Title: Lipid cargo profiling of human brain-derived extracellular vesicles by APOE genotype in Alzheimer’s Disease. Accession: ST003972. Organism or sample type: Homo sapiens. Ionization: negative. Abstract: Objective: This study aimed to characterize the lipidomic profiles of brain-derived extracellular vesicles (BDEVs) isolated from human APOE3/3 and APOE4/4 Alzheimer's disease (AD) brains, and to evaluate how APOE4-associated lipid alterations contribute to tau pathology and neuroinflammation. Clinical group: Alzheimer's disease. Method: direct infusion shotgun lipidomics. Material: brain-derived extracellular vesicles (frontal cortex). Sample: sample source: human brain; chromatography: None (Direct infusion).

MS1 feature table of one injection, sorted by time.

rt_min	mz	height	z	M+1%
1.68	748.501	5.8e4	-	-
1.68	870.515	5.4e4	-	-
1.68	631.508	5.3e4	-	-
1.68	754.537	4.9e4	-	-
1.68	753.505	4.1e4	-	-
1.68	729.564	4.0e4	-	-
1.70	558.955	5.0e4	-	-
1.70	644.960	5.0e4	-	-
1.70	908.944	4.5e4	-	-
1.71	870.929	4.2e4	-	-
1.73	838.940	3.0e4	-	-
1.73	904.930	3.0e4	-	-
1.74	793.439	5.7e4	-	-
1.74	827.494	4.8e4	-	-
1.74	823.565	4.8e4	-	-
1.74	670.592	4.8e4	-	-
1.74	846.503	4.5e4	-	-
1.74	742.958	4.3e4	-	-
1.74	650.403	4.0e4	-	-
1.74	842.952	3.7e4	-	-
1.78	640.347	1.3e5	-	-
1.78	717.941	1.2e5	-	-
1.78	575.957	5.2e4	-	-
1.78	674.951	5.1e4	-	-
1.78	670.959	4.9e4	-	-
1.78	636.957	3.5e4	-	-
1.79	842.592	1.3e5	1	62
1.79	913.582	1.2e5	-	-
1.79	728.561	1.2e5	-	-
1.79	875.930	1.1e5	-	-
1.79	556.317	1.1e5	-	-
1.79	844.608	1.0e5	-	-
1.79	636.352	1.0e5	-	-
1.79	658.527	9.8e4	-	-
1.79	684.945	9.4e4	-	-
1.79	898.509	9.1e4	-	-
1.79	769.504	8.2e4	-	-
1.79	835.568	8.2e4	-	-
1.79	746.512	8.1e4	-	-
1.79	792.554	8.1e4	-	-
1.79	837.583	7.7e4	-	-
1.79	754.538	7.7e4	-	-
1.79	867.596	7.6e4	-	-
1.79	798.530	7.6e4	-	-
1.79	846.639	7.3e4	-	-
1.79	918.663	7.0e4	-	-
1.79	735.521	6.8e4	-	-
1.79	821.536	6.8e4	-	-
1.79	900.526	6.6e4	-	-
1.79	743.487	6.4e4	-	-
1.79	781.537	5.9e4	-	-
1.79	700.940	5.6e4	-	-
1.79	800.933	5.3e4	-	-
1.79	971.946	5.3e4	-	-
1.79	936.843	5.1e4	-	-
1.79	675.271	5.0e4	-	-
1.79	570.949	4.5e4	-	-
1.81	830.519	1.0e5	-	-
1.81	882.514	9.3e4	-	-
1.81	778.541	7.6e4	-	-
1.81	881.520	6.9e4	-	-
1.81	819.615	6.0e4	-	-
1.81	736.487	6.0e4	2	94
1.81	651.950	5.0e4	-	-
1.81	724.949	4.6e4	-	-
1.81	759.538	1.1e5	-	-
1.81	887.612	8.1e4	-	-
1.81	932.523	8.0e4	-	-
1.81	772.551	6.5e4	-	-
1.81	593.451	5.4e4	-	-
1.81	690.945	5.1e4	-	-
1.81	756.517	4.7e4	-	-
1.81	668.964	2.8e4	-	-
1.82	905.658	1.3e5	-	-
1.82	771.518	1.3e5	-	-
1.82	872.675	1.0e5	-	-
1.82	627.476	8.0e4	-	-
1.82	858.928	8.0e4	-	-
1.82	808.932	7.0e4	-	-
1.82	660.955	6.0e4	-	-
1.82	890.933	5.6e4	-	-
1.82	821.857	5.1e4	-	-
1.86	717.527	1.2e5	-	-
1.86	796.515	9.6e4	-	-
1.86	752.559	7.7e4	-	-
1.86	834.951	5.5e4	-	-
1.86	904.931	5.4e4	-	-
1.86	918.949	5.1e4	-	-
1.87	911.566	6.7e4	-	-
1.89	801.548	1.3e5	-	-
1.89	802.521	1.3e5	-	-
1.89	778.517	1.3e5	-	-
1.89	806.533	1.2e5	-	-
1.89	795.597	1.2e5	-	-
1.89	711.479	1.2e5	2	103
1.89	779.573	1.2e5	-	-
1.89	822.529	1.2e5	-	-
1.89	759.941	1.2e5	-	-
1.89	934.667	1.1e5	1	59
1.89	601.498	1.1e5	-	-
